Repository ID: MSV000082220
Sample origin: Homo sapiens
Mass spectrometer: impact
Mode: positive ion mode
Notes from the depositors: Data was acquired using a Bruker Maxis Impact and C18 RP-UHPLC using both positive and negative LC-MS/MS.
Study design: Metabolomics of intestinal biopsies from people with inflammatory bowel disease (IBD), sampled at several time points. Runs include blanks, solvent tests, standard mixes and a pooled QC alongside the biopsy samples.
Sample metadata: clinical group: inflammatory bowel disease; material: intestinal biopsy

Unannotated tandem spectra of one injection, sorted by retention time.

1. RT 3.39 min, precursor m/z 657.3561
m/z=102.054 relInt=16
m/z=129.100 relInt=31
m/z=657.356 relInt=999

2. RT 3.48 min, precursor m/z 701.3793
m/z=110.068 relInt=55
m/z=129.100 relInt=75
m/z=643.999 relInt=204
m/z=701.382 relInt=999

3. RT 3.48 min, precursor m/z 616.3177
m/z=70.063 relInt=121
m/z=120.080 relInt=125
m/z=173.124 relInt=295
m/z=227.091 relInt=129
m/z=270.140 relInt=193
m/z=289.937 relInt=136
m/z=329.946 relInt=119
m/z=331.952 relInt=286
m/z=351.953 relInt=144
m/z=393.967 relInt=314
m/z=413.969 relInt=272
m/z=415.960 relInt=327
m/z=455.989 relInt=281
m/z=475.986 relInt=508
m/z=477.980 relInt=681
m/z=491.237 relInt=136
m/z=540.000 relInt=999
m/z=558.006 relInt=711

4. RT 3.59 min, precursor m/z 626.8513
m/z=86.095 relInt=34
m/z=120.083 relInt=62
m/z=129.102 relInt=50
m/z=233.162 relInt=49
m/z=261.155 relInt=43
m/z=394.968 relInt=39
m/z=540.999 relInt=43
m/z=541.998 relInt=67
m/z=559.010 relInt=58
m/z=622.019 relInt=73
m/z=623.020 relInt=480
m/z=624.022 relInt=999
m/z=625.021 relInt=139

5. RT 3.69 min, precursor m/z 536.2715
m/z=104.051 relInt=246
m/z=120.079 relInt=618
m/z=129.100 relInt=100
m/z=147.110 relInt=125
m/z=171.110 relInt=106
m/z=181.094 relInt=132
m/z=206.096 relInt=457
m/z=207.105 relInt=127
m/z=233.161 relInt=156
m/z=248.156 relInt=363
m/z=251.117 relInt=999
m/z=252.120 relInt=168
m/z=279.112 relInt=216
m/z=282.139 relInt=138
m/z=330.174 relInt=106
m/z=349.201 relInt=193
m/z=446.253 relInt=622
m/z=447.256 relInt=155

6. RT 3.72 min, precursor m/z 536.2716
m/z=104.051 relInt=294
m/z=120.079 relInt=643
m/z=132.079 relInt=105
m/z=147.110 relInt=127
m/z=181.094 relInt=165
m/z=199.106 relInt=100
m/z=206.096 relInt=476
m/z=207.106 relInt=102
m/z=230.148 relInt=104
m/z=233.161 relInt=164
m/z=248.155 relInt=310
m/z=251.117 relInt=999
m/z=252.121 relInt=124
m/z=279.110 relInt=230
m/z=282.141 relInt=233
m/z=330.175 relInt=130
m/z=349.205 relInt=102
m/z=446.253 relInt=457

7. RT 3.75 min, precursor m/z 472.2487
m/z=469.239 relInt=141
m/z=469.742 relInt=80
m/z=472.250 relInt=999

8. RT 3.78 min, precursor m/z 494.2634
m/z=133.083 relInt=42
m/z=469.235 relInt=28
m/z=491.253 relInt=97
m/z=491.750 relInt=141
m/z=492.261 relInt=29
m/z=494.262 relInt=999

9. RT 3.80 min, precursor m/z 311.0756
m/z=92.048 relInt=102
m/z=108.043 relInt=400
m/z=127.049 relInt=53
m/z=141.052 relInt=42
m/z=154.059 relInt=112
m/z=155.066 relInt=84
m/z=156.008 relInt=315
m/z=156.074 relInt=999
m/z=157.046 relInt=39
m/z=157.076 relInt=75
m/z=173.055 relInt=79
m/z=218.019 relInt=72
m/z=230.075 relInt=42
m/z=245.098 relInt=86
m/z=311.076 relInt=155

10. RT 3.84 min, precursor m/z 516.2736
m/z=89.060 relInt=19
m/z=133.082 relInt=20
m/z=177.108 relInt=26
m/z=513.262 relInt=49
m/z=513.766 relInt=58
m/z=514.268 relInt=35
m/z=516.274 relInt=999

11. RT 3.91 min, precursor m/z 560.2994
m/z=89.059 relInt=19
m/z=133.083 relInt=29
m/z=144.074 relInt=25
m/z=188.101 relInt=11
m/z=557.287 relInt=57
m/z=557.791 relInt=47
m/z=560.300 relInt=999

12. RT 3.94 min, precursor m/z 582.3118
m/z=70.066 relInt=9
m/z=89.057 relInt=18
m/z=120.079 relInt=11
m/z=133.081 relInt=25
m/z=144.075 relInt=15
m/z=166.089 relInt=10
m/z=177.109 relInt=22
m/z=188.099 relInt=10
m/z=579.306 relInt=73
m/z=579.800 relInt=49
m/z=580.309 relInt=21
m/z=582.312 relInt=999

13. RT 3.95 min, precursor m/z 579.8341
m/z=89.058 relInt=561
m/z=129.101 relInt=534
m/z=133.084 relInt=673
m/z=144.075 relInt=999
m/z=166.085 relInt=593
m/z=177.107 relInt=378
m/z=557.284 relInt=358

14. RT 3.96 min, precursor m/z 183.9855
m/z=108.002 relInt=374
m/z=112.955 relInt=38
m/z=122.004 relInt=349
m/z=123.006 relInt=72
m/z=123.999 relInt=56
m/z=130.038 relInt=123
m/z=138.965 relInt=66
m/z=139.969 relInt=35
m/z=165.975 relInt=999
m/z=166.981 relInt=205
m/z=167.972 relInt=42

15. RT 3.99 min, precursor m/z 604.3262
m/z=89.060 relInt=41
m/z=124.079 relInt=30
m/z=129.101 relInt=26
m/z=133.084 relInt=48
m/z=144.083 relInt=23
m/z=177.110 relInt=35
m/z=601.312 relInt=45
m/z=601.821 relInt=29
m/z=604.324 relInt=999

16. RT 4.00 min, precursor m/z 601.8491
m/z=89.060 relInt=999
m/z=133.084 relInt=822
m/z=146.087 relInt=225
m/z=155.093 relInt=220
m/z=177.109 relInt=321

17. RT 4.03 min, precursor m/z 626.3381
m/z=478.986 relInt=51
m/z=539.995 relInt=34
m/z=541.001 relInt=84
m/z=559.010 relInt=47
m/z=623.020 relInt=999
m/z=624.021 relInt=281
m/z=626.338 relInt=276

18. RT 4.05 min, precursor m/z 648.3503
m/z=89.059 relInt=35
m/z=129.098 relInt=22
m/z=133.084 relInt=84
m/z=136.075 relInt=16
m/z=144.076 relInt=31
m/z=155.091 relInt=23
m/z=157.093 relInt=18
m/z=166.089 relInt=31
m/z=177.109 relInt=25
m/z=188.102 relInt=18
m/z=645.341 relInt=93
m/z=646.345 relInt=26
m/z=648.351 relInt=999

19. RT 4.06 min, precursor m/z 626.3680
m/z=478.978 relInt=33
m/z=540.997 relInt=114
m/z=559.008 relInt=30
m/z=622.017 relInt=54
m/z=623.021 relInt=999
m/z=624.023 relInt=246

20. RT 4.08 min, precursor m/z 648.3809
m/z=102.054 relInt=165
m/z=110.070 relInt=375
m/z=120.079 relInt=539
m/z=129.100 relInt=166
m/z=136.073 relInt=999
m/z=181.099 relInt=155
m/z=209.100 relInt=183
m/z=248.156 relInt=387
m/z=266.120 relInt=245
m/z=337.192 relInt=269
m/z=349.201 relInt=158
m/z=365.186 relInt=233
m/z=379.178 relInt=262
m/z=436.223 relInt=211
m/z=446.253 relInt=615
m/z=493.243 relInt=155
m/z=594.292 relInt=197
m/z=622.283 relInt=511

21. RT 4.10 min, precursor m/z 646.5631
m/z=110.070 relInt=528
m/z=120.078 relInt=559
m/z=129.100 relInt=224
m/z=130.084 relInt=209
m/z=136.073 relInt=999
m/z=147.110 relInt=229
m/z=181.098 relInt=186
m/z=209.099 relInt=209
m/z=248.155 relInt=478
m/z=266.122 relInt=321
m/z=337.194 relInt=270
m/z=365.185 relInt=272
m/z=436.222 relInt=220
m/z=446.254 relInt=528
m/z=447.256 relInt=154
m/z=493.241 relInt=157
m/z=594.287 relInt=163
m/z=622.284 relInt=468

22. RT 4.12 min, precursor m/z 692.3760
m/z=89.058 relInt=73
m/z=124.080 relInt=109
m/z=129.102 relInt=63
m/z=133.084 relInt=177
m/z=177.108 relInt=116
m/z=602.010 relInt=53
m/z=689.372 relInt=84
m/z=690.370 relInt=52
m/z=692.377 relInt=999

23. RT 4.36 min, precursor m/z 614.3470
m/z=89.059 relInt=358
m/z=102.066 relInt=271
m/z=113.057 relInt=58
m/z=124.079 relInt=231
m/z=131.061 relInt=58
m/z=133.084 relInt=999
m/z=144.074 relInt=370
m/z=146.092 relInt=117
m/z=155.098 relInt=88
m/z=166.088 relInt=141
m/z=175.094 relInt=61
m/z=177.109 relInt=331
m/z=178.110 relInt=64
m/z=210.115 relInt=64
m/z=221.131 relInt=131
m/z=481.256 relInt=56
m/z=569.305 relInt=64
m/z=611.311 relInt=65

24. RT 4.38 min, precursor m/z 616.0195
m/z=89.058 relInt=345
m/z=102.066 relInt=447
m/z=124.079 relInt=389
m/z=133.083 relInt=999
m/z=144.076 relInt=513
m/z=146.094 relInt=380
m/z=177.111 relInt=469
m/z=393.968 relInt=420
m/z=477.985 relInt=597
m/z=539.996 relInt=911
m/z=558.006 relInt=486

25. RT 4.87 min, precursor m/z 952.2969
m/z=80.054 relInt=78
m/z=89.059 relInt=394
m/z=102.066 relInt=194
m/z=117.088 relInt=90
m/z=124.078 relInt=321
m/z=131.069 relInt=88
m/z=133.084 relInt=999
m/z=134.087 relInt=85
m/z=144.074 relInt=186
m/z=146.092 relInt=242
m/z=155.097 relInt=151
m/z=166.088 relInt=201
m/z=175.092 relInt=115
m/z=177.109 relInt=591
m/z=188.100 relInt=156
m/z=190.116 relInt=81
m/z=199.119 relInt=117
m/z=221.133 relInt=190

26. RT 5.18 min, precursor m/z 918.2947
m/z=86.096 relInt=847
m/z=120.078 relInt=999
m/z=129.100 relInt=698
m/z=136.073 relInt=924
m/z=183.146 relInt=400
m/z=204.131 relInt=242
m/z=221.124 relInt=247
m/z=242.147 relInt=313
m/z=244.087 relInt=382
m/z=249.120 relInt=231
m/z=284.193 relInt=323
m/z=314.113 relInt=322
m/z=315.126 relInt=497
m/z=326.166 relInt=534
m/z=454.222 relInt=242
m/z=794.388 relInt=562
m/z=795.392 relInt=230
m/z=907.472 relInt=252

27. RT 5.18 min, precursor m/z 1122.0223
m/z=120.078 relInt=536
m/z=129.100 relInt=326
m/z=136.073 relInt=500
m/z=183.147 relInt=425
m/z=244.088 relInt=303
m/z=314.112 relInt=554
m/z=315.124 relInt=383
m/z=326.166 relInt=999
m/z=454.223 relInt=399
m/z=525.256 relInt=325
m/z=631.334 relInt=321
m/z=794.394 relInt=618
m/z=795.394 relInt=418
m/z=907.470 relInt=522
m/z=908.478 relInt=301
m/z=1020.551 relInt=558
m/z=1091.594 relInt=573
m/z=1092.598 relInt=321

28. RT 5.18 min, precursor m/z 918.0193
m/z=86.096 relInt=334
m/z=120.079 relInt=789
m/z=129.100 relInt=381
m/z=136.073 relInt=999
m/z=183.147 relInt=300
m/z=242.147 relInt=253
m/z=244.088 relInt=438
m/z=284.192 relInt=386
m/z=314.116 relInt=190
m/z=315.123 relInt=383
m/z=326.167 relInt=497
m/z=428.205 relInt=281
m/z=525.260 relInt=194
m/z=631.324 relInt=209
m/z=794.390 relInt=586
m/z=795.392 relInt=240
m/z=907.472 relInt=322
m/z=908.479 relInt=235

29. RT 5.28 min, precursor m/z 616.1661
m/z=393.966 relInt=15
m/z=477.980 relInt=12
m/z=498.144 relInt=14
m/z=539.994 relInt=25
m/z=555.160 relInt=24
m/z=557.153 relInt=322
m/z=558.006 relInt=20
m/z=558.157 relInt=135
m/z=559.154 relInt=27
m/z=614.171 relInt=72
m/z=616.166 relInt=999

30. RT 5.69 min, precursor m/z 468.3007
m/z=86.095 relInt=31
m/z=104.106 relInt=251
m/z=124.996 relInt=90
m/z=184.070 relInt=999
m/z=185.075 relInt=93
m/z=285.240 relInt=72
m/z=468.300 relInt=151

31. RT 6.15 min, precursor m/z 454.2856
m/z=239.233 relInt=50
m/z=282.273 relInt=152
m/z=283.272 relInt=35
m/z=313.268 relInt=999
m/z=314.272 relInt=219

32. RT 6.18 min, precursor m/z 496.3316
m/z=86.096 relInt=37
m/z=104.105 relInt=213
m/z=124.998 relInt=79
m/z=184.070 relInt=999
m/z=185.074 relInt=66
m/z=258.106 relInt=31
m/z=313.268 relInt=51
m/z=478.321 relInt=45
m/z=496.332 relInt=184

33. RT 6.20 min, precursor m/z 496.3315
m/z=86.096 relInt=46
m/z=104.105 relInt=200
m/z=124.998 relInt=85
m/z=184.070 relInt=999
m/z=185.074 relInt=56
m/z=313.268 relInt=65
m/z=478.323 relInt=43
m/z=496.331 relInt=153

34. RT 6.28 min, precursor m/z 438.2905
m/z=155.006 relInt=66
m/z=266.280 relInt=999
m/z=267.283 relInt=205
m/z=284.289 relInt=216
m/z=285.295 relInt=43
m/z=364.255 relInt=75
m/z=420.279 relInt=35
m/z=438.291 relInt=104

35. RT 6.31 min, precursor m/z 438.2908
m/z=155.010 relInt=47
m/z=266.280 relInt=999
m/z=267.284 relInt=157
m/z=284.291 relInt=201
m/z=285.295 relInt=52
m/z=364.255 relInt=91
m/z=420.280 relInt=32
m/z=438.292 relInt=74

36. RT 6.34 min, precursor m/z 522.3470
m/z=86.096 relInt=45
m/z=104.106 relInt=204
m/z=124.997 relInt=62
m/z=184.070 relInt=999
m/z=185.073 relInt=59
m/z=339.283 relInt=40
m/z=504.337 relInt=37
m/z=522.346 relInt=183

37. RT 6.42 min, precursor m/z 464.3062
m/z=98.095 relInt=43
m/z=98.986 relInt=45
m/z=155.009 relInt=57
m/z=292.295 relInt=999
m/z=293.298 relInt=275
m/z=294.303 relInt=45
m/z=310.305 relInt=390
m/z=311.306 relInt=148
m/z=390.275 relInt=136
m/z=464.301 relInt=97

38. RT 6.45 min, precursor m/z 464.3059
m/z=98.982 relInt=101
m/z=292.296 relInt=999
m/z=293.299 relInt=252
m/z=294.300 relInt=53
m/z=310.304 relInt=207
m/z=311.308 relInt=66
m/z=390.273 relInt=79
m/z=446.286 relInt=78
m/z=464.306 relInt=67

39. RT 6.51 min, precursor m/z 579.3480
m/z=73.029 relInt=428
m/z=89.058 relInt=572
m/z=121.062 relInt=675
m/z=133.084 relInt=999
m/z=144.073 relInt=419
m/z=177.110 relInt=464
m/z=218.121 relInt=351
m/z=291.227 relInt=387
m/z=363.175 relInt=382
m/z=407.199 relInt=419
m/z=451.220 relInt=590
m/z=538.947 relInt=374

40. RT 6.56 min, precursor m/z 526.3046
m/z=86.096 relInt=32
m/z=88.038 relInt=64
m/z=98.983 relInt=64
m/z=155.006 relInt=58
m/z=173.018 relInt=59
m/z=184.070 relInt=999
m/z=185.072 relInt=56
m/z=341.298 relInt=620
m/z=342.304 relInt=162
m/z=354.295 relInt=110

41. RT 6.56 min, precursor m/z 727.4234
m/z=89.059 relInt=82
m/z=133.084 relInt=111
m/z=144.078 relInt=59
m/z=147.078 relInt=37
m/z=177.111 relInt=59
m/z=188.100 relInt=41
m/z=291.223 relInt=55
m/z=661.390 relInt=38
m/z=724.418 relInt=63
m/z=724.916 relInt=36
m/z=727.423 relInt=999

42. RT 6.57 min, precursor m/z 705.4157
m/z=89.058 relInt=45
m/z=133.083 relInt=88
m/z=144.080 relInt=41
m/z=177.110 relInt=47
m/z=291.223 relInt=42
m/z=644.001 relInt=112
m/z=702.401 relInt=59
m/z=705.411 relInt=999

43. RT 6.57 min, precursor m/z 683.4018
m/z=133.085 relInt=43
m/z=247.199 relInt=51
m/z=683.396 relInt=999

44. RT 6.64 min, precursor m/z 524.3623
m/z=86.095 relInt=34
m/z=104.106 relInt=219
m/z=124.998 relInt=66
m/z=184.070 relInt=999
m/z=185.074 relInt=71
m/z=258.106 relInt=43
m/z=341.298 relInt=67
m/z=506.351 relInt=54
m/z=524.362 relInt=216

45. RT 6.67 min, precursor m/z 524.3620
m/z=86.096 relInt=36
m/z=104.106 relInt=176
m/z=124.998 relInt=57
m/z=184.070 relInt=999
m/z=185.075 relInt=81
m/z=341.300 relInt=45
m/z=524.362 relInt=218

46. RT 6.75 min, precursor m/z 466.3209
m/z=155.008 relInt=43
m/z=294.311 relInt=999
m/z=295.313 relInt=349
m/z=312.321 relInt=328
m/z=313.322 relInt=61
m/z=339.284 relInt=51
m/z=392.285 relInt=86
m/z=393.189 relInt=60
m/z=448.307 relInt=44
m/z=463.295 relInt=433
m/z=464.300 relInt=162
m/z=466.320 relInt=190

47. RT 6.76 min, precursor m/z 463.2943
m/z=150.944 relInt=41
m/z=294.311 relInt=999
m/z=295.314 relInt=164
m/z=312.318 relInt=162
m/z=313.321 relInt=34
m/z=337.162 relInt=32
m/z=392.281 relInt=42
m/z=433.175 relInt=33
m/z=448.314 relInt=41
m/z=463.295 relInt=366

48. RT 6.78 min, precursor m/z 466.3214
m/z=98.984 relInt=49
m/z=294.309 relInt=999
m/z=295.316 relInt=234
m/z=312.321 relInt=249
m/z=313.321 relInt=69
m/z=339.283 relInt=63
m/z=392.280 relInt=85
m/z=448.309 relInt=47
m/z=463.294 relInt=130
m/z=464.298 relInt=71
m/z=466.319 relInt=150

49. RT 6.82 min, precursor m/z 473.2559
m/z=134.980 relInt=239
m/z=209.014 relInt=134
m/z=339.285 relInt=346
m/z=340.287 relInt=112
m/z=379.276 relInt=111
m/z=473.258 relInt=999

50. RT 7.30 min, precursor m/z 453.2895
m/z=112.997 relInt=478
m/z=169.024 relInt=743
m/z=170.027 relInt=46
m/z=187.034 relInt=125
m/z=313.197 relInt=51
m/z=339.278 relInt=54
m/z=341.299 relInt=999
m/z=342.303 relInt=215

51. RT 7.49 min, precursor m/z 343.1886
m/z=71.951 relInt=21
m/z=104.998 relInt=30
m/z=110.973 relInt=43
m/z=151.006 relInt=21
m/z=153.020 relInt=57
m/z=165.007 relInt=23
m/z=169.015 relInt=24
m/z=183.030 relInt=44
m/z=201.038 relInt=20
m/z=211.060 relInt=40
m/z=229.073 relInt=41
m/z=263.092 relInt=25
m/z=343.189 relInt=999

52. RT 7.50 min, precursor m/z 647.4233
m/z=343.189 relInt=999
m/z=344.192 relInt=207
m/z=361.198 relInt=269
m/z=362.198 relInt=48
m/z=645.405 relInt=33

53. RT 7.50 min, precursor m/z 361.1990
m/z=140.982 relInt=49
m/z=154.999 relInt=56
m/z=166.994 relInt=65
m/z=174.985 relInt=41
m/z=189.979 relInt=39
m/z=319.188 relInt=349
m/z=320.194 relInt=81
m/z=337.199 relInt=999
m/z=338.203 relInt=205
m/z=355.211 relInt=85

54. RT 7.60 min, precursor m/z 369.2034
m/z=128.983 relInt=42
m/z=146.994 relInt=67
m/z=279.119 relInt=39
m/z=369.205 relInt=999

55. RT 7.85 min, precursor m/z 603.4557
m/z=321.205 relInt=357
m/z=322.208 relInt=67
m/z=339.215 relInt=999
m/z=340.218 relInt=216
m/z=357.225 relInt=211
m/z=358.226 relInt=40

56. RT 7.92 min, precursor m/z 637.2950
m/z=147.114 relInt=62
m/z=239.042 relInt=39
m/z=337.018 relInt=245
m/z=338.022 relInt=31
m/z=393.080 relInt=321
m/z=394.083 relInt=56
m/z=469.111 relInt=52
m/z=525.171 relInt=312
m/z=526.174 relInt=83
m/z=581.233 relInt=999
m/z=582.236 relInt=316
m/z=583.238 relInt=71
m/z=637.294 relInt=373

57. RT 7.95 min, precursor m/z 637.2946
m/z=147.114 relInt=94
m/z=239.043 relInt=46
m/z=337.018 relInt=351
m/z=338.022 relInt=45
m/z=393.080 relInt=434
m/z=394.082 relInt=73
m/z=469.109 relInt=72
m/z=525.172 relInt=365
m/z=526.176 relInt=100
m/z=581.233 relInt=999
m/z=582.236 relInt=349
m/z=583.238 relInt=64
m/z=637.295 relInt=346

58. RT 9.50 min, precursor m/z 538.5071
m/z=252.264 relInt=99
m/z=256.258 relInt=31
m/z=264.264 relInt=999
m/z=265.268 relInt=205
m/z=282.274 relInt=185
m/z=283.277 relInt=54

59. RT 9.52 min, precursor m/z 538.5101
m/z=252.264 relInt=138
m/z=264.264 relInt=999
m/z=265.267 relInt=214
m/z=282.274 relInt=180
m/z=283.277 relInt=38
m/z=520.501 relInt=31

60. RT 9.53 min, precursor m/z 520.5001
m/z=252.266 relInt=179
m/z=253.266 relInt=42
m/z=256.256 relInt=32
m/z=264.264 relInt=999
m/z=265.266 relInt=192
m/z=282.272 relInt=183
m/z=283.277 relInt=36
m/z=517.387 relInt=46
